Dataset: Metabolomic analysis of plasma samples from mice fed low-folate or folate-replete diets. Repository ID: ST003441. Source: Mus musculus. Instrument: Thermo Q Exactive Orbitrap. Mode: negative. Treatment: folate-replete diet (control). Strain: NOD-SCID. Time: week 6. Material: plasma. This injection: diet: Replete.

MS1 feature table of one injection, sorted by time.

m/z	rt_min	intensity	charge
807.565	8.49	6.5e4	-
986.802	8.49	5.1e4	-
350.657	8.49	4.9e4	-
96.009	8.49	4.4e4	-
262.996	8.49	4.4e4	-
351.003	8.49	3.9e4	-
221.183	8.49	3.5e4	-
214.784	8.51	4.3e5	-
195.811	8.51	3.5e5	-
344.147	8.51	2.5e5	1
173.829	8.51	1.8e5	-
192.989	8.51	1.5e5	-
216.993	8.51	1.1e5	-
224.980	8.51	9.7e4	-
887.823	8.51	9.2e4	-
271.950	8.51	5.0e4	-
194.986	8.51	5.0e4	-
201.802	8.51	4.9e4	-
253.884	8.51	4.0e4	-
194.997	8.51	3.9e4	-
197.808	8.53	4.5e5	-
236.963	8.53	2.5e5	-
332.860	8.53	2.4e5	-
238.961	8.53	2.2e5	-
330.862	8.53	2.0e5	-
199.805	8.53	1.8e5	-
246.099	8.53	1.2e5	-
195.011	8.53	9.5e4	-
290.007	8.53	7.0e4	-
216.955	8.53	6.0e4	-
986.914	8.53	5.9e4	-
807.383	8.53	5.9e4	-
260.998	8.53	5.7e4	-
140.010	8.53	3.8e4	-
252.885	8.55	4.4e5	-
239.115	8.55	3.3e5	1
346.163	8.55	1.8e5	1
288.993	8.55	8.2e4	-
152.872	8.55	8.2e4	-
292.005	8.55	7.4e4	-
290.991	8.55	6.4e4	-
158.127	8.55	6.0e4	-
305.055	8.55	5.7e4	-
255.882	8.55	5.2e4	-
84.009	8.55	4.4e4	-
292.087	8.55	4.2e4	-
173.009	8.57	4.5e5	1
114.031	8.57	3.5e5	-
174.829	8.57	3.5e5	-
99.009	8.57	3.1e5	-
193.014	8.57	2.8e5	-
136.878	8.57	2.8e5	-
138.876	8.57	2.5e5	-
217.049	8.57	2.4e5	-
208.986	8.57	1.9e5	-
111.009	8.57	1.8e5	-
177.041	8.57	1.6e5	-
232.083	8.57	1.2e5	-
112.988	8.57	9.2e4	-
140.873	8.57	9.1e4	-
219.046	8.57	9.0e4	-
182.825	8.57	8.0e4	-
145.015	8.57	8.0e4	-
376.867	8.57	7.4e4	-
158.034	8.57	6.9e4	-
297.074	8.57	6.0e4	-
648.146	8.57	5.9e4	-
210.983	8.57	5.7e4	-
228.010	8.57	5.4e4	-
264.758	8.57	5.4e4	-
294.994	8.57	5.2e4	-
180.827	8.57	4.7e4	-
374.869	8.57	4.7e4	-
133.087	8.57	4.2e4	-
262.758	8.57	4.0e4	-
206.031	8.57	3.6e4	-
192.023	8.57	3.6e4	-
330.920	8.59	4.2e5	1
258.921	8.59	3.7e5	-
226.013	8.59	1.5e5	-
268.902	8.59	1.4e5	-
420.647	8.59	1.1e5	2
257.925	8.59	1.1e5	-
301.105	8.59	1.1e5	-
329.923	8.59	1.0e5	-
285.046	8.59	7.3e4	-
417.181	8.59	7.1e4	-
212.929	8.59	7.1e4	-
363.972	8.59	6.5e4	-
190.036	8.59	5.4e4	-
216.810	8.59	5.1e4	-
184.823	8.59	4.8e4	-
92.022	8.59	4.8e4	-
273.110	8.59	4.6e4	-
154.881	8.59	4.2e4	-
213.078	8.59	4.1e4	-
275.936	8.59	3.8e4	-
203.093	8.59	3.7e4	-
209.935	8.61	3.3e5	-
262.094	8.61	2.8e5	-
276.932	8.61	2.2e5	-
336.899	8.61	2.1e5	1
311.913	8.61	1.2e5	-
211.932	8.61	1.1e5	-
247.041	8.61	9.6e4	-
421.931	8.61	7.1e4	-
259.921	8.61	6.0e4	-
270.899	8.61	5.8e4	-
154.869	8.61	5.4e4	-
134.048	8.61	5.0e4	-
204.031	8.61	4.0e4	-
366.887	8.61	3.9e4	-
842.307	8.63	2.3e5	1
233.925	8.63	1.7e5	-
287.912	8.63	1.3e5	-
152.884	8.63	1.1e5	-
320.093	8.63	8.3e4	-
218.811	8.63	6.2e4	-
290.906	8.63	5.0e4	-
440.934	8.63	4.3e4	-
288.909	8.65	4.0e5	-
198.955	8.65	2.3e5	-
364.955	8.65	1.1e5	-
234.922	8.65	1.0e5	-
289.909	8.65	7.7e4	-
464.981	8.65	7.4e4	-
310.903	8.65	7.2e4	-
197.958	8.65	6.7e4	-
270.798	8.65	6.6e4	-
363.959	8.65	5.8e4	-
269.014	8.65	5.7e4	-
174.955	8.65	3.7e4	-
360.012	8.67	4.5e5	-
438.985	8.67	2.6e5	1
198.089	8.67	2.6e5	-
362.957	8.67	1.4e5	-
150.887	8.67	1.2e5	-
172.073	8.67	7.4e4	-
986.690	8.67	7.1e4	-
891.718	8.67	5.6e4	-
470.083	8.69	4.2e5	-
506.060	8.69	2.5e5	-
146.867	8.69	2.2e5	-
509.053	8.69	2.0e5	-
549.057	8.69	1.5e5	-
96.922	8.69	1.5e5	-
304.016	8.69	1.1e5	-
148.864	8.69	8.4e4	-
396.985	8.69	7.7e4	-
323.001	8.69	7.6e4	-
387.005	8.69	6.8e4	-
285.062	8.69	5.3e4	-
419.934	8.69	4.3e4	-
71.014	8.70	3.2e5	-
144.870	8.70	2.4e5	-
792.537	8.70	1.6e5	-
110.899	8.70	9.8e4	-
469.087	8.70	8.3e4	-
364.890	8.70	8.0e4	-
223.009	8.70	8.0e4	-
292.892	8.70	6.8e4	-
377.086	8.70	3.7e4	-
189.089	8.72	2.0e5	-
265.020	8.72	1.5e5	-
206.104	8.72	1.2e5	-
241.029	8.72	8.3e4	-
306.013	8.72	8.0e4	-
286.070	8.72	7.5e4	-
277.051	8.72	6.8e4	-
214.049	8.72	5.9e4	-
300.121	8.72	5.4e4	-
264.023	8.72	4.2e4	-
130.051	8.74	3.1e5	-
508.058	8.74	2.0e5	-
284.031	8.74	1.7e5	-
384.972	8.74	1.7e5	-
285.115	8.74	1.4e5	-
405.080	8.74	1.0e5	-
346.892	8.74	8.4e4	-
361.975	8.74	6.4e4	-
403.083	8.76	3.9e5	-
160.062	8.76	3.1e5	-
215.118	8.76	2.8e5	-
214.949	8.76	2.7e5	-
105.019	8.76	2.2e5	-
116.035	8.76	1.4e5	-
88.004	8.76	1.3e5	-
168.990	8.76	9.9e4	-
266.804	8.76	7.8e4	-
342.132	8.76	6.5e4	-
218.040	8.76	6.1e4	-
290.089	8.78	2.2e5	-
233.044	8.78	1.9e5	-
275.054	8.78	1.6e5	-
142.051	8.78	1.5e5	-
468.154	8.78	1.4e5	-
395.097	8.78	1.2e5	-
402.087	8.78	1.1e5	-
216.947	8.78	9.9e4	-
175.025	8.78	9.5e4	-
